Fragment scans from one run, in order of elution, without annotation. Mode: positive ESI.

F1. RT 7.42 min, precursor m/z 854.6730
mass/charge | 184.0736 | 788.6091 | 796.6176 | 854.6678
Relative intensity | 12 | 1 | 100 | 13

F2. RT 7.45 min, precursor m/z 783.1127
mass/charge | 184.0730 | 185.0762 | 600.5720 | 602.5882 | 641.5692 | 642.5750 | 723.5025 | 724.5500 | 760.5639 | 760.5905 | 762.6052 | 764.6475 | 765.6382 | 780.0496
Relative intensity | 100 | 7 | 7 | 4 | 10 | 5 | 5 | 6 | 5 | 8 | 6 | 5 | 8 | 4

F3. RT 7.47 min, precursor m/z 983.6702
mass/charge | 184.0737 | 788.6122 | 789.6165
Relative intensity | 8 | 15 | 100

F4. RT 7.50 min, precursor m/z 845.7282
mass/charge | 184.0735 | 185.0766 | 786.5880 | 787.6158 | 788.6111
Relative intensity | 13 | 1 | 6 | 100 | 2

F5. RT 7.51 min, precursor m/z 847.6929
mass/charge | 184.0739 | 185.0765 | 788.6151 | 789.6176
Relative intensity | 10 | 2 | 8 | 100

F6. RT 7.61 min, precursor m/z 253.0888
mass/charge | 59.0635 | 88.9381 | 114.9530 | 116.9687 | 134.9797 | 152.9887 | 195.0368 | 253.0899
Relative intensity | 43 | 2 | 2 | 67 | 6 | 2 | 100 | 11

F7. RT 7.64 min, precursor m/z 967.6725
mass/charge | 184.0732 | 772.6218 | 773.6503 | 788.6265 | 967.6750
Relative intensity | 15 | 2 | 100 | 1 | 25

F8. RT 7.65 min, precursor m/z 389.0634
mass/charge | 116.9684 | 134.9782 | 152.9879 | 195.0361 | 329.0104 | 371.0558 | 389.0662
Relative intensity | 29 | 4 | 2 | 100 | 2 | 22 | 6

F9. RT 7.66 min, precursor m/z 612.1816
mass/charge | 268.9956 | 283.0514 | 313.2726 | 314.2765 | 315.2807 | 337.2730 | 338.2785 | 339.2865 | 355.0687 | 356.0691 | 357.0681 | 576.5009 | 577.5069 | 612.1806
Relative intensity | 4 | 4 | 7 | 9 | 4 | 6 | 6 | 6 | 15 | 9 | 24 | 11 | 25 | 100

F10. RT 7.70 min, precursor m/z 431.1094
mass/charge | 116.9680 | 134.9800 | 165.0903 | 166.0926 | 177.0948 | 195.0357 | 205.1217 | 237.0813 | 309.2177 | 343.2073 | 369.1952 | 371.2210 | 431.1157
Relative intensity | 19 | 4 | 5 | 4 | 2 | 64 | 1 | 100 | 2 | 1 | 1 | 1 | 11

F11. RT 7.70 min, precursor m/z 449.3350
mass/charge | 59.0626 | 162.9476 | 196.0375 | 197.0347 | 255.0939 | 255.1660 | 262.2519 | 391.0760 | 410.3168 | 410.8029 | 419.3121 | 419.8086 | 419.8240 | 449.3411
Relative intensity | 28 | 23 | 3 | 7 | 9 | 8 | 13 | 3 | 8 | 8 | 100 | 10 | 5 | 41

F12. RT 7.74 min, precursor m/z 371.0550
mass/charge | 59.0633 | 114.9470 | 116.9692 | 134.9769 | 195.0362 | 232.9860 | 252.9547 | 268.9475 | 294.9907 | 311.0015 | 329.0093 | 353.0319 | 353.0500 | 371.0541
Relative intensity | 9 | 3 | 39 | 5 | 87 | 6 | 4 | 11 | 3 | 18 | 20 | 7 | 4 | 100

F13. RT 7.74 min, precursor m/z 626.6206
mass/charge | 59.0634 | 203.0954 | 238.9999 | 285.1573 | 285.1799 | 286.1704 | 339.2932 | 340.2884 | 393.0346 | 433.0140 | 550.5751 | 568.5930 | 591.5191 | 626.6163
Relative intensity | 23 | 2 | 1 | 2 | 2 | 5 | 3 | 4 | 1 | 1 | 3 | 9 | 3 | 100

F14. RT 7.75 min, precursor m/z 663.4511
mass/charge | 327.0758 | 340.2924 | 341.2930 | 383.1418 | 439.2020 | 485.3978 | 495.2639 | 551.3251 | 607.3877 | 628.4765 | 646.5406 | 663.4499
Relative intensity | 1 | 1 | 1 | 3 | 8 | 1 | 33 | 33 | 37 | 1 | 1 | 100

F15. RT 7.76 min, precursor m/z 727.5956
mass/charge | 59.0629 | 642.5104 | 642.5327 | 686.4382 | 727.5941
Relative intensity | 19 | 5 | 1 | 10 | 100

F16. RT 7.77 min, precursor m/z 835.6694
mass/charge | 184.0733 | 641.5068 | 652.5964 | 776.5886 | 777.6376 | 835.6616
Relative intensity | 1 | 2 | 12 | 22 | 1 | 100

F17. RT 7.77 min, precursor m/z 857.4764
mass/charge | 184.0738 | 195.0355 | 652.5868 | 776.5819 | 799.6608 | 835.6679 | 857.4791
Relative intensity | 13 | 7 | 4 | 4 | 100 | 2 | 14

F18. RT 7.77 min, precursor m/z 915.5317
mass/charge | 59.0617 | 59.0668 | 195.0355 | 253.0890 | 721.5020 | 787.6669 | 818.5992 | 835.6509 | 853.6172 | 853.6418 | 857.4818 | 857.6373 | 915.5403
Relative intensity | 3 | 1 | 12 | 33 | 100 | 2 | 2 | 2 | 1 | 2 | 8 | 2 | 7

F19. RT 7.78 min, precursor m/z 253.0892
mass/charge | 59.0634 | 88.9385 | 114.9527 | 116.9684 | 134.9785 | 152.9883 | 195.0365 | 253.0900
Relative intensity | 37 | 2 | 2 | 64 | 5 | 2 | 100 | 10

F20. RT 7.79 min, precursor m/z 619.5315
mass/charge | 163.1550 | 265.2535 | 291.2570 | 327.2855 | 337.2755 | 339.2875 | 405.3636 | 429.3703 | 527.4816 | 545.4957 | 583.5032 | 601.5178 | 601.5580 | 619.5240
Relative intensity | 2 | 1 | 1 | 3 | 8 | 7 | 1 | 3 | 11 | 5 | 2 | 39 | 4 | 100

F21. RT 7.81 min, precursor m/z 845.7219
mass/charge | 184.0735 | 769.6559 | 787.6635 | 845.7173
Relative intensity | 19 | 1 | 100 | 14

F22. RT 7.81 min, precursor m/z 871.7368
mass/charge | 184.0736 | 795.6718 | 813.6795 | 871.7325
Relative intensity | 17 | 1 | 100 | 13

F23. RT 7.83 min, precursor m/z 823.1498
mass/charge | 184.0738 | 626.5706 | 627.5831 | 652.5977 | 750.5737 | 751.5840 | 763.5787 | 764.6047 | 776.5964 | 777.5917 | 809.6511 | 810.6486 | 811.6708 | 823.1586
Relative intensity | 65 | 11 | 10 | 15 | 32 | 24 | 9 | 9 | 17 | 19 | 100 | 97 | 7 | 39

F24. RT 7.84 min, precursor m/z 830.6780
mass/charge | 184.0731 | 385.2737 | 446.3363 | 689.5734 | 689.5970 | 770.1345 | 772.6158 | 830.6670
Relative intensity | 13 | 8 | 5 | 1 | 1 | 2 | 100 | 30

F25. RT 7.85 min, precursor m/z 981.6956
mass/charge | 184.0733 | 787.6665 | 981.6920
Relative intensity | 14 | 100 | 21

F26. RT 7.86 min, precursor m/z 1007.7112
mass/charge | 184.0733 | 813.6812 | 1007.7054
Relative intensity | 13 | 100 | 22

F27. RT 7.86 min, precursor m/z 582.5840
mass/charge | 195.0360 | 280.2986 | 280.3073 | 284.2924 | 284.3062 | 298.3115 | 316.3299 | 371.0542 | 389.0707 | 546.5460 | 564.5676 | 565.5632 | 582.5771
Relative intensity | 13 | 5 | 6 | 7 | 1 | 11 | 2 | 16 | 7 | 10 | 100 | 12 | 89

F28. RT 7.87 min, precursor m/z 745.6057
mass/charge | 59.0634 | 184.0736 | 264.2677 | 364.3554 | 397.3357 | 413.3094 | 586.5826 | 604.5425 | 604.6026 | 684.5774 | 727.5945 | 727.6351 | 743.2490 | 745.6104
Relative intensity | 1 | 6 | 2 | 1 | 1 | 1 | 26 | 4 | 63 | 3 | 10 | 1 | 1 | 100

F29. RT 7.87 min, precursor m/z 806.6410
mass/charge | 184.0731 | 361.2744 | 386.2757 | 387.2859 | 389.3107 | 415.3212 | 420.3222 | 446.3375 | 484.2873 | 586.5922 | 665.5845 | 748.6194 | 777.0988 | 788.5919
Relative intensity | 35 | 48 | 3 | 7 | 4 | 3 | 3 | 34 | 6 | 4 | 55 | 100 | 4 | 5

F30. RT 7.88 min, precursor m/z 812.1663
mass/charge | 184.0735 | 626.5834 | 652.5973 | 653.6080 | 750.5715 | 751.5748 | 752.5753 | 776.5894 | 777.6016 | 787.6639 | 788.6657 | 809.6448 | 810.6516 | 812.1590
Relative intensity | 100 | 20 | 11 | 9 | 23 | 17 | 12 | 20 | 17 | 62 | 47 | 86 | 73 | 27

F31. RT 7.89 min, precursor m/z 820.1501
mass/charge | 184.0736 | 604.6085 | 605.5984 | 612.6028 | 613.6096 | 630.6214 | 631.6108 | 760.6133 | 761.5877 | 762.5993 | 790.1191 | 790.6082 | 813.6919 | 820.1493
Relative intensity | 7 | 1 | 1 | 2 | 1 | 1 | 2 | 2 | 5 | 12 | 1 | 5 | 2 | 100

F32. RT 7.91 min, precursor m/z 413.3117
mass/charge | 148.8880 | 162.9461 | 219.0247 | 222.0180 | 232.9818 | 236.2357 | 250.9920 | 264.2687 | 293.0050 | 311.0145 | 353.0337 | 404.3047 | 404.8071 | 413.3119
Relative intensity | 3 | 15 | 2 | 3 | 29 | 4 | 8 | 6 | 42 | 9 | 7 | 24 | 2 | 100

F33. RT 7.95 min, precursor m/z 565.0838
mass/charge | 116.9677 | 195.0356 | 268.9518 | 294.9990 | 310.9984 | 329.0081 | 353.0308 | 353.0464 | 371.0523 | 565.0817
Relative intensity | 3 | 22 | 3 | 1 | 4 | 10 | 2 | 1 | 100 | 7

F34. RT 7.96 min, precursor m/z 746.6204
mass/charge | 184.0726 | 195.0329 | 313.2605 | 551.5125 | 587.5959 | 603.5194 | 605.5496 | 605.6036 | 605.6397 | 685.5613 | 728.6167 | 729.6276
Relative intensity | 100 | 2 | 5 | 5 | 3 | 3 | 89 | 24 | 3 | 2 | 7 | 5

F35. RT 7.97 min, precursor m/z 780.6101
mass/charge | 184.0736 | 203.1794 | 269.2253 | 322.3457 | 335.3318 | 361.2721 | 389.3058 | 420.3228 | 484.2814 | 494.3563 | 597.4850 | 639.5682 | 721.4753 | 762.5738
Relative intensity | 2 | 3 | 3 | 5 | 5 | 100 | 3 | 62 | 10 | 2 | 3 | 39 | 4 | 5

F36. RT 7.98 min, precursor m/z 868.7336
mass/charge | 184.0727 | 630.6105 | 792.6653 | 807.9797 | 810.5961 | 868.7275
Relative intensity | 10 | 1 | 2 | 1 | 100 | 22

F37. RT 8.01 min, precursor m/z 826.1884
mass/charge | 184.0732 | 185.0754 | 641.5950 | 652.6033 | 653.6052 | 765.5994 | 778.6026 | 801.6692 | 808.6531 | 813.6779 | 814.6995 | 815.6974 | 816.6851 | 824.6444
Relative intensity | 100 | 17 | 4 | 6 | 4 | 6 | 6 | 4 | 6 | 12 | 12 | 7 | 4 | 7

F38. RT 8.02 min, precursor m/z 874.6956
mass/charge | 184.0731 | 575.5027 | 601.5199 | 667.6154 | 815.5961 | 815.6882 | 816.5626 | 816.6841 | 871.8289
Relative intensity | 32 | 1 | 2 | 1 | 2 | 4 | 1 | 100 | 1

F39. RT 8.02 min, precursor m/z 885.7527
mass/charge | 184.0727 | 827.6947 | 885.7448
Relative intensity | 14 | 100 | 13

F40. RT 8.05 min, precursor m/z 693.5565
mass/charge | 295.1883 | 313.2067 | 321.2087 | 339.2199 | 377.2357 | 573.4524 | 576.5760 | 617.5446 | 633.4753 | 691.3207 | 693.5576
Relative intensity | 2 | 1 | 14 | 3 | 3 | 1 | 1 | 1 | 21 | 1 | 100

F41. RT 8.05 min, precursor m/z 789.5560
mass/charge | 116.9684 | 125.0000 | 184.0739 | 185.0757 | 186.0763 | 195.0362 | 787.1290 | 789.5468
Relative intensity | 4 | 2 | 100 | 5 | 2 | 75 | 2 | 14

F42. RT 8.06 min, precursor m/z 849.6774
mass/charge | 184.0730 | 666.6136 | 790.6072 | 791.6425 | 791.6857 | 849.6752
Relative intensity | 2 | 11 | 20 | 3 | 2 | 100

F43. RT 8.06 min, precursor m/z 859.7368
mass/charge | 184.0731 | 783.6691 | 801.6816 | 859.7288
Relative intensity | 18 | 1 | 100 | 18

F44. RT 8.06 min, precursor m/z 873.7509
mass/charge | 184.0730 | 690.5759 | 797.6844 | 814.5765 | 814.6761 | 815.5194 | 815.5523 | 815.6929 | 873.7492
Relative intensity | 14 | 1 | 1 | 6 | 2 | 1 | 2 | 100 | 14

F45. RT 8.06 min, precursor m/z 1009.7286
mass/charge | 184.0712 | 185.0773 | 415.2076 | 619.5240 | 712.0761 | 813.6785 | 814.6816 | 815.5742 | 815.6948 | 949.5983 | 1009.7231
Relative intensity | 11 | 1 | 3 | 1 | 3 | 1 | 9 | 1 | 100 | 1 | 29

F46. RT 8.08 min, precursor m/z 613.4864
mass/charge | 313.2743 | 314.2778 | 339.2896 | 340.2931 | 577.5154 | 578.5202 | 596.5307
Relative intensity | 31 | 31 | 29 | 36 | 3 | 100 | 9

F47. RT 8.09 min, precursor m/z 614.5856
mass/charge | 313.2744 | 314.2776 | 315.2796 | 339.2881 | 340.2926 | 341.2960 | 577.5209 | 578.5222 | 579.5242 | 597.5345
Relative intensity | 11 | 24 | 15 | 12 | 23 | 19 | 2 | 4 | 100 | 7

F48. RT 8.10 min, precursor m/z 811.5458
mass/charge | 184.0729 | 185.0768 | 217.0172 | 262.2524 | 613.6117 | 617.5076 | 628.5943 | 631.5963 | 631.6183 | 649.6314 | 750.5541 | 752.5886 | 793.6710 | 811.5364
Relative intensity | 53 | 5 | 39 | 4 | 4 | 100 | 16 | 2 | 5 | 3 | 3 | 36 | 18 | 33

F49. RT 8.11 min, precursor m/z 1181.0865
mass/charge | 313.2722 | 339.2905 | 355.0620 | 369.3443 | 551.5018 | 569.4922 | 569.5270 | 577.5175 | 586.5396 | 595.5266 | 595.5438 | 612.5547 | 801.6877 | 1181.0879
Relative intensity | 21 | 22 | 1 | 1 | 67 | 2 | 6 | 78 | 19 | 10 | 5 | 100 | 1 | 7

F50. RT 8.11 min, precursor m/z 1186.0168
mass/charge | 591.4937 | 616.5610 | 617.5064 | 617.6104 | 1186.0083
Relative intensity | 37 | 1 | 100 | 1 | 49

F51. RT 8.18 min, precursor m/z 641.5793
mass/charge | 59.0631 | 195.0358 | 339.2873 | 340.2919 | 341.2935 | 342.2980 | 343.3120 | 371.0527 | 565.0938 | 604.5303 | 605.5221 | 606.5408 | 624.5467 | 641.5766
Relative intensity | 2 | 5 | 10 | 23 | 28 | 14 | 4 | 4 | 2 | 8 | 2 | 100 | 7 | 49

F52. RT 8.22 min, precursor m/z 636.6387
mass/charge | 59.0626 | 263.2373 | 264.2690 | 337.2719 | 339.2897 | 341.3098 | 554.4460 | 554.4702 | 578.6024 | 601.5168 | 618.5870 | 618.6158 | 619.5309 | 636.6384
Relative intensity | 16 | 2 | 1 | 13 | 13 | 2 | 3 | 3 | 2 | 34 | 3 | 8 | 8 | 100

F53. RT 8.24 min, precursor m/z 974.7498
mass/charge | 264.2682 | 282.2765 | 614.6185 | 616.6325 | 632.6301 | 650.6423 | 780.5551 | 780.6058 | 780.6571 | 794.6813 | 889.5957 | 914.6486 | 956.7348 | 974.7442
Relative intensity | 12 | 1 | 13 | 1 | 86 | 13 | 7 | 1 | 2 | 4 | 1 | 7 | 90 | 100

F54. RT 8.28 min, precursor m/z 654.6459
mass/charge | 59.0632 | 60.0674 | 264.2664 | 339.2829 | 341.2846 | 581.2602 | 596.5696 | 596.6019 | 619.5305 | 619.5648 | 636.5948 | 637.2979 | 637.3257 | 654.6428
Relative intensity | 19 | 1 | 2 | 2 | 1 | 1 | 1 | 2 | 2 | 2 | 1 | 3 | 1 | 100

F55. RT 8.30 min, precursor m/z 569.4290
mass/charge | 59.0635 | 411.0309 | 448.9955 | 509.0031 | 551.5320 | 569.4249
Relative intensity | 6 | 1 | 14 | 11 | 5 | 100

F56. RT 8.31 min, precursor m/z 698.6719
mass/charge | 59.0617 | 264.2700 | 369.3408 | 551.5138 | 583.5784 | 640.6238 | 698.6801
Relative intensity | 14 | 4 | 4 | 5 | 8 | 6 | 100

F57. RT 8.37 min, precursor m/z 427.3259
mass/charge | 118.9195 | 136.9292 | 162.9459 | 180.9534 | 184.0682 | 222.0223 | 232.9892 | 240.0336 | 264.2638 | 295.2042 | 412.3175 | 418.3229 | 418.8241 | 427.3266
Relative intensity | 1 | 1 | 14 | 2 | 3 | 3 | 3 | 2 | 9 | 2 | 1 | 27 | 5 | 100

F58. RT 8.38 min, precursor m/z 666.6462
mass/charge | 59.0631 | 282.2818 | 311.2923 | 318.2980 | 337.2679 | 369.3453 | 590.5659 | 630.6053 | 630.6372 | 631.5565 | 631.5902 | 648.6267 | 649.5651 | 666.6449
Relative intensity | 7 | 2 | 4 | 3 | 2 | 8 | 1 | 3 | 2 | 12 | 2 | 27 | 4 | 100

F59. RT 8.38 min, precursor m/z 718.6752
mass/charge | 59.0621 | 122.0777 | 184.0760 | 311.2961 | 341.2997 | 342.3096 | 343.3207 | 416.3471 | 524.3537 | 659.0084 | 682.5963 | 683.6082 | 683.6364 | 718.6740
Relative intensity | 10 | 3 | 14 | 6 | 8 | 9 | 7 | 4 | 8 | 8 | 3 | 47 | 3 | 100

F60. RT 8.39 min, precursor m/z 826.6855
mass/charge | 184.0738 | 632.6381 | 643.6161 | 654.6176 | 655.6259 | 767.6097 | 768.5855 | 778.6063 | 779.5961 | 797.6822 | 814.6697 | 815.6989 | 816.6994 | 826.6747
Relative intensity | 34 | 1 | 2 | 13 | 2 | 3 | 1 | 28 | 2 | 2 | 1 | 100 | 7 | 91

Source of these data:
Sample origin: Homo sapiens
Study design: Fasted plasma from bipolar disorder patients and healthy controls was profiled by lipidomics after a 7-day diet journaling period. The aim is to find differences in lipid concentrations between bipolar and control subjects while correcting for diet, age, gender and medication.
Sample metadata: material: fasted plasma; clinical group: bipolar disorder (type I); method: positive mode QTOF
Study: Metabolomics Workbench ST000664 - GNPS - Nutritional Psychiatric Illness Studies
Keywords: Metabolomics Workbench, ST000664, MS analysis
